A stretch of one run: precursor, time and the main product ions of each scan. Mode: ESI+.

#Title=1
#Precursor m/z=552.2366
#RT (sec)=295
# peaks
89.060:0.07
105.071:0.06
133.086:0.11
135.115:0.05
149.129:0.05
213.968:0.06
272.997:0.06
361.064:0.05
393.208:0.08
395.227:0.51
396.226:0.12
411.219:0.06
413.237:1.00
414.236:0.25
429.133:0.06
431.250:0.29
432.249:0.10
449.260:0.29
475.347:0.05
493.191:0.52
494.199:0.13
495.191:0.07
511.203:0.53
512.208:0.19
529.212:0.56
530.221:0.18
531.216:0.07
547.228:0.11

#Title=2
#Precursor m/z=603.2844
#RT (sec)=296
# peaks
99.991:0.04
175.082:0.05
223.100:0.05
226.775:0.05
233.065:0.09
251.071:0.04
257.130:0.07
262.923:0.08
273.157:0.05
284.133:0.05
285.119:0.21
286.130:0.06
299.138:1.00
300.142:0.10
301.154:0.59
302.156:0.15
303.131:0.06
313.064:0.06
406.179:0.05
413.237:0.06
431.240:0.05
480.218:0.04
493.192:0.06
529.211:0.10
547.266:0.05
561.194:0.05
589.407:0.05
601.401:0.05

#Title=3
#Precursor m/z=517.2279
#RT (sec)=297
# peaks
111.081:0.06
137.068:0.05
142.938:1.00
157.070:0.06
160.950:0.06
171.113:0.11
177.114:0.07
197.132:0.06
199.145:0.06
219.138:0.08
245.111:0.06
295.149:0.07
371.155:0.06
457.204:0.06
462.269:0.06
473.321:0.07
486.281:0.06
515.307:0.11
517.232:0.23

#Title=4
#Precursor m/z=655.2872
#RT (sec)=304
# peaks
119.092:0.36
276.087:0.38
299.149:0.42
304.174:0.41
311.133:0.44
325.156:0.47
365.109:0.36
485.190:0.35
496.817:0.35
503.192:1.00
531.286:0.35
531.831:0.47
622.035:0.45

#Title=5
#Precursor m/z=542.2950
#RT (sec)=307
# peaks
95.085:0.04
115.076:0.02
162.112:1.00
163.113:0.06
220.169:0.02
255.215:0.03
257.193:0.02
339.176:0.04
339.266:0.03
357.278:0.02
381.191:0.03
483.222:0.10
504.309:0.02
523.318:0.02
539.292:0.02

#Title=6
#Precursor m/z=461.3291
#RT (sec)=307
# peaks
105.069:0.05
155.071:0.07
159.114:0.06
199.121:0.06
413.282:0.05
459.275:0.05
461.323:1.00

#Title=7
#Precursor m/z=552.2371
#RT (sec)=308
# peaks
121.099:0.05
133.100:0.06
135.117:0.05
147.118:0.07
172.943:0.04
175.150:0.05
201.167:0.05
215.179:0.05
349.053:0.06
395.224:0.58
396.228:0.16
413.235:1.00
414.239:0.28
415.237:0.05
431.203:0.05
431.248:0.36
432.247:0.19
449.259:0.13
493.196:0.83
494.192:0.17
495.207:0.05
511.206:0.64
512.204:0.26
513.198:0.05
529.217:0.33
530.215:0.08
531.212:0.06
549.345:0.05

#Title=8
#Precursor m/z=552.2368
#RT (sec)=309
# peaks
147.116:0.06
149.137:0.05
161.131:0.04
175.145:0.07
201.164:0.06
215.179:0.05
251.099:0.05
272.998:0.06
395.225:0.59
396.230:0.22
413.237:1.00
414.239:0.20
415.239:0.08
431.247:0.47
432.251:0.08
449.260:0.06
493.192:0.73
494.194:0.15
495.195:0.09
496.184:0.05
498.308:0.04
511.205:0.65
512.210:0.11
513.209:0.14
516.317:0.05
529.216:0.35
530.217:0.06
549.325:0.05

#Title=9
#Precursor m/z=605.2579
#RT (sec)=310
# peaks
120.078:0.04
164.919:0.07
165.016:0.04
273.127:0.04
277.090:0.06
299.140:0.22
300.140:0.05
301.155:0.59
302.154:0.07
305.174:0.04
328.078:0.11
329.089:0.19
330.098:0.20
331.103:0.04
331.145:0.04
406.116:0.06
407.130:0.04
413.236:0.06
452.149:0.04
462.207:0.04
478.173:0.06
479.153:0.22
480.159:1.00
481.165:0.20
482.172:0.05
511.198:0.06
588.293:0.04
602.224:0.08

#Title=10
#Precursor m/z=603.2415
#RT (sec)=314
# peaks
177.053:0.06
295.210:0.03
299.140:0.07
300.143:0.03
301.222:0.02
312.083:0.03
328.084:0.25
329.090:0.39
330.098:0.13
331.104:0.04
406.130:0.07
407.137:0.03
422.192:0.04
427.187:0.04
453.168:0.05
459.723:0.03
468.219:0.03
478.153:0.10
479.157:1.00
480.163:0.42
481.169:0.11
481.973:0.02
507.217:0.03
545.336:0.03
567.339:0.03
586.276:0.03

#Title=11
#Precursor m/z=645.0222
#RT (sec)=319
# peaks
137.056:0.38
187.073:0.55
297.114:0.78
335.138:0.43
382.686:0.37
522.196:0.45
571.327:0.56
643.255:1.00
643.343:0.39
645.014:0.99

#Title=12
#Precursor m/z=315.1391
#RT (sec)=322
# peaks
120.079:0.06
122.059:0.08
124.074:0.11
134.096:0.05
138.091:0.06
166.087:0.09
180.102:1.00
181.104:0.07
204.034:0.20
206.051:0.03
222.042:0.19
223.049:0.04
240.056:0.26
242.070:0.05
258.062:0.10
301.154:0.04

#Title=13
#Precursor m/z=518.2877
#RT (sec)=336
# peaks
86.098:0.06
95.086:0.07
155.070:0.06
199.113:0.05
250.251:0.05
262.252:0.06
277.215:0.05
395.228:0.12
413.196:0.05
413.236:0.63
414.240:0.13
415.242:0.05
423.187:0.04
431.247:1.00
432.249:0.31
433.254:0.10
435.263:0.04
449.256:0.98
450.259:0.29
451.272:0.04
467.264:0.62
468.270:0.19
471.263:0.04
473.292:0.06
491.303:0.05
495.262:0.11
496.269:0.07
515.264:0.06

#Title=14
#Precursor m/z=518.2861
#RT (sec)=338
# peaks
95.087:0.05
133.068:0.06
159.116:0.05
161.095:0.04
189.099:0.04
262.254:0.09
263.257:0.04
265.168:0.05
395.224:0.17
413.236:0.77
414.237:0.19
415.286:0.05
431.248:0.93
432.250:0.35
433.251:0.08
447.234:0.06
449.256:1.00
450.261:0.41
451.252:0.07
465.255:0.08
467.269:0.56
468.274:0.25
469.269:0.05
477.261:0.10
481.282:0.04
495.257:0.13
499.241:0.04
515.370:0.05

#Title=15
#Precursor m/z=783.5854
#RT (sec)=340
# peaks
145.100:0.05
163.145:0.06
245.155:0.04
309.256:0.32
310.255:0.06
337.253:0.05
338.260:0.06
355.264:0.56
356.266:0.16
357.278:0.18
358.277:0.11
373.274:1.00
374.275:0.26
391.282:0.65
392.289:0.11
414.268:0.04
754.339:0.09
755.326:0.07
781.403:0.04

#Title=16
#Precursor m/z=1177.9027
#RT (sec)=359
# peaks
339.269:0.02
357.279:0.72
358.282:0.19
359.286:0.02
375.289:0.38
376.293:0.09
393.299:0.07
767.583:0.09
768.584:0.05
785.593:1.00
786.596:0.51
787.599:0.15
788.602:0.03

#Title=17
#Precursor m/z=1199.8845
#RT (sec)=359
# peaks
413.267:0.02
415.282:0.73
416.285:0.19
417.287:0.03
433.293:0.13
434.295:0.03
608.920:0.02
807.575:1.00
808.579:0.50
809.582:0.14
810.585:0.03

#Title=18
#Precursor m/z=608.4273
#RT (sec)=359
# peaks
321.257:0.02
339.268:0.04
357.279:1.00
358.282:0.32
359.283:0.04
375.291:0.02
394.264:0.03
403.266:0.04
403.769:0.02
411.769:0.02
412.272:0.09
412.773:0.07
413.275:0.02
421.279:0.04
421.780:0.02
431.249:0.04
449.257:0.08
450.270:0.02
467.267:0.04
590.411:0.03
599.416:0.02
599.914:0.03

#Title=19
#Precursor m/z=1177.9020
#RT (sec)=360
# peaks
339.266:0.03
357.279:0.83
358.282:0.19
359.285:0.03
375.289:0.43
376.292:0.11
393.301:0.09
767.580:0.09
768.591:0.06
783.576:0.03
785.594:1.00
786.598:0.50
787.601:0.14

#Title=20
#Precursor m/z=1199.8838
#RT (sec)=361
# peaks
413.266:0.15
414.274:0.04
415.282:0.91
416.286:0.25
417.289:0.04
433.291:0.14
434.297:0.04
805.552:0.03
807.576:1.00
808.578:0.51
809.581:0.14
810.585:0.03

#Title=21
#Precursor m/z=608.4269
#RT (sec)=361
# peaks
195.140:0.02
275.206:0.03
321.258:0.03
339.271:0.03
357.279:1.00
358.281:0.34
359.287:0.05
375.293:0.03
402.259:0.03
403.269:0.07
403.768:0.02
410.257:0.03
411.266:0.08
411.765:0.08
412.273:0.08
412.772:0.05
413.773:0.03
421.279:0.09
431.252:0.02
447.241:0.03
449.255:0.06
467.268:0.05
469.276:0.02
590.407:0.03
599.410:0.02
599.909:0.03

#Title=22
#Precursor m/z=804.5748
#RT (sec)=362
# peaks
357.281:0.03
409.309:0.02
413.265:0.39
414.268:0.10
415.282:1.00
416.286:0.19
433.292:0.17
608.418:0.05
608.920:0.05
609.429:0.03

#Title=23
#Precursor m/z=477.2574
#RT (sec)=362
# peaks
93.069:0.05
107.084:0.05
149.095:0.05
188.154:0.06
237.104:0.04
337.171:0.05
370.681:0.04
394.139:0.05
395.229:0.19
396.219:0.06
413.239:0.30
414.241:0.12
415.281:0.12
416.281:0.08
417.230:0.08
429.237:0.07
431.248:1.00
432.252:0.28
433.252:0.12
435.240:0.06
437.264:0.06
438.269:0.05
447.241:0.15
449.256:0.67
450.260:0.13
465.253:0.05
467.268:0.18
474.332:0.10

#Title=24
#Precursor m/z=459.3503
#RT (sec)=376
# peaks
81.072:0.05
96.066:0.05
121.068:0.05
173.130:0.05
459.346:1.00

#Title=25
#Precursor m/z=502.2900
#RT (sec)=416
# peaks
397.240:0.18
398.248:0.08
415.252:0.42
416.255:0.09
433.263:0.63
434.267:0.19
435.273:0.04
451.272:1.00
452.276:0.17
453.281:0.05
499.380:0.02

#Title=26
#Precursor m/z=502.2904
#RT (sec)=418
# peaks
119.086:0.02
397.240:0.21
398.245:0.06
415.251:0.50
416.256:0.18
433.263:0.69
434.265:0.18
435.274:0.02
437.250:0.02
451.273:1.00
452.277:0.26
453.275:0.05
469.284:0.02
470.281:0.03
499.374:0.15
500.382:0.06

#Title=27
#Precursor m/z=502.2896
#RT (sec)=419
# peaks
107.088:0.04
281.225:0.04
397.237:0.14
398.239:0.14
413.237:0.07
415.250:0.55
416.246:0.06
433.262:1.00
434.267:0.29
435.263:0.09
451.273:0.91
452.275:0.25
453.278:0.06
456.282:0.04
462.317:0.03
499.370:0.06
500.340:0.04
500.380:0.07

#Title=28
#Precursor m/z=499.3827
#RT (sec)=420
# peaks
90.974:0.11
115.039:0.06
124.038:0.06
184.072:0.09
277.136:0.07
293.246:0.06
333.406:0.11
395.225:0.18
397.237:0.20
398.244:0.06
402.184:0.07
413.233:0.31
414.235:0.07
415.203:0.07
415.254:0.28
430.295:0.05
431.246:0.12
433.263:0.29
451.273:1.00
452.273:0.16
469.283:0.08
497.364:0.11

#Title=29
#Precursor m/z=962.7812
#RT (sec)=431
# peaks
345.240:0.04
357.234:0.03
639.489:0.21
640.492:0.10
641.496:0.02
661.469:0.22
662.502:1.00
663.506:0.38
664.516:0.09
665.516:0.03
666.496:0.03
667.486:0.03

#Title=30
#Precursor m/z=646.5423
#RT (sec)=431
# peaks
324.290:0.05
345.238:0.27
346.271:1.00
347.274:0.24
348.277:0.03

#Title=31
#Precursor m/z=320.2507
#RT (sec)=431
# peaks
62.060:0.24
67.054:0.34
69.069:0.27
81.069:0.41
83.085:0.14
91.054:0.24
93.068:0.38
95.084:1.00
107.083:0.20
109.100:0.43
119.085:0.17
121.101:0.33
123.117:0.43
125.096:0.19
131.084:0.13
133.101:0.11
135.117:0.56
137.135:0.13
139.109:0.17
149.130:0.09
153.123:0.09
163.149:0.18
167.138:0.09
175.147:0.15
181.158:0.10
227.100:0.08
306.277:0.45
307.260:0.26

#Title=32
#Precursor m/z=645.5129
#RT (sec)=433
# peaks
126.018:0.06
148.002:0.07
179.103:0.04
237.105:0.04
251.121:0.04
319.222:0.08
324.289:0.06
325.125:0.06
345.239:0.26
346.270:1.00
347.278:0.16
379.237:0.05

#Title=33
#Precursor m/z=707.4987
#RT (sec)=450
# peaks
649.421:0.05
705.418:0.07
705.493:0.09
707.491:1.00

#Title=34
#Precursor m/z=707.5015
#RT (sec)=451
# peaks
707.493:1.00

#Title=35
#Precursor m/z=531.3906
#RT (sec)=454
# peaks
267.267:0.04
309.201:0.04
356.150:0.03
529.349:0.10
531.387:1.00

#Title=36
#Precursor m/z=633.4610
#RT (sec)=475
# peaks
199.021:0.04
353.227:0.05
373.218:0.04
455.348:0.11
456.344:0.04
569.389:0.04
573.333:0.04
631.387:0.08
631.439:0.07
633.453:1.00

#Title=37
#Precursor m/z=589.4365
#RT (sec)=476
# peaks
277.211:0.05
317.208:0.05
411.360:0.11
412.359:0.05
473.363:0.05
558.023:0.05
587.426:0.11
589.432:1.00

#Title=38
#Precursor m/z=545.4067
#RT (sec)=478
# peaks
485.293:0.91
543.361:1.00

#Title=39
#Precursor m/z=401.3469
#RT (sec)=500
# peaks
81.068:0.05
109.063:0.08
120.080:0.12
137.059:1.00
138.061:0.11
149.093:0.04
163.077:0.15
166.088:0.08
177.089:0.28
191.107:0.09
205.124:0.04

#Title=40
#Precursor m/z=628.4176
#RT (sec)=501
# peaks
173.014:0.42
536.820:0.39
625.035:0.68
625.433:1.00

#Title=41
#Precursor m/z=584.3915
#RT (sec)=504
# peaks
152.046:0.71
166.092:0.65
169.197:0.63
305.046:0.67
582.384:1.00

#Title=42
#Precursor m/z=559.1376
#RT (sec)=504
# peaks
225.055:0.06
271.169:0.03
285.010:0.04
301.210:0.13
357.065:0.07
358.081:0.05
373.109:0.04
559.132:1.00

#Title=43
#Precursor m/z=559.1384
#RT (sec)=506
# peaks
73.047:0.02
80.949:0.02
183.122:0.02
207.037:0.02
223.070:0.02
224.066:0.02
225.064:0.05
226.956:0.01
227.038:0.02
228.036:0.02
252.181:0.02
267.991:0.02
269.241:0.02
285.010:0.02
287.006:0.04
299.068:0.02
300.053:0.01
301.063:0.05
356.070:0.02
357.062:0.04
358.068:0.02
447.119:0.02
556.370:0.02
557.377:0.02
559.130:1.00

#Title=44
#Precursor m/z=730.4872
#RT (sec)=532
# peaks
81.069:0.05
414.299:0.05
730.477:1.00

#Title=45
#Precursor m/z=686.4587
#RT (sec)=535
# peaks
133.086:0.06
643.208:0.04
651.223:0.04
651.462:0.06
684.471:0.04
686.454:1.00

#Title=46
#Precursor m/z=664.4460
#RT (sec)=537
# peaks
80.949:0.05
157.124:0.05
188.102:0.07
597.417:0.05
622.024:0.08
631.386:0.05
661.496:0.05
662.460:0.06
664.436:1.00

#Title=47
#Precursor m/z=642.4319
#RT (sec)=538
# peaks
121.843:0.96
471.341:0.86
516.991:0.70
639.299:0.73
639.453:1.00

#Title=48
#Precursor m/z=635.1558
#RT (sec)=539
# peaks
135.120:0.03
200.952:0.03
329.243:0.04
347.299:0.03
633.150:1.00
633.417:0.03
633.468:0.03
635.153:0.24

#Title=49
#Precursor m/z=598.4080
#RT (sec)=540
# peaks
177.111:1.00
184.891:0.84
200.952:0.67
357.071:0.76
569.300:0.86
595.431:0.85

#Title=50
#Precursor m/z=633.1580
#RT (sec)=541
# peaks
149.044:0.01
223.065:0.03
224.061:0.01
235.131:0.01
268.993:0.02
286.013:0.01
287.005:0.02
299.065:0.02
300.058:0.02
301.063:0.02
302.056:0.01
331.107:0.02
355.072:0.03
356.071:0.02
357.067:0.06
358.065:0.03
360.029:0.02
361.029:0.03
371.100:0.01
372.107:0.01
373.094:0.02
431.082:0.01
595.409:0.01
598.396:0.01
629.485:0.02
630.472:0.01
631.475:0.02
633.149:1.00

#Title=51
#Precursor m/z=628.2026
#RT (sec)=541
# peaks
73.045:0.12
223.064:0.48
224.068:0.09
225.043:0.36
266.999:0.14
281.053:0.17
285.009:0.37
286.011:0.14
287.009:0.09
299.061:0.42
300.062:0.13
331.105:0.16
341.017:0.14
343.103:0.07
355.070:1.00
356.068:0.36
357.066:0.25
358.063:0.07
359.030:0.22
360.038:0.06
371.102:0.26
372.099:0.13
373.090:0.08
375.093:0.06
429.089:0.09
445.114:0.06
598.405:0.05
625.455:0.10

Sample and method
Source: Homo sapiens
Mass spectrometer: maXis
Preparation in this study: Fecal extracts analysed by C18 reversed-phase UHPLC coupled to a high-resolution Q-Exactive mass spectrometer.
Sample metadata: clinical group: Crohn's disease; material: feces
Project: IBD Severity Part 2 Human Samples
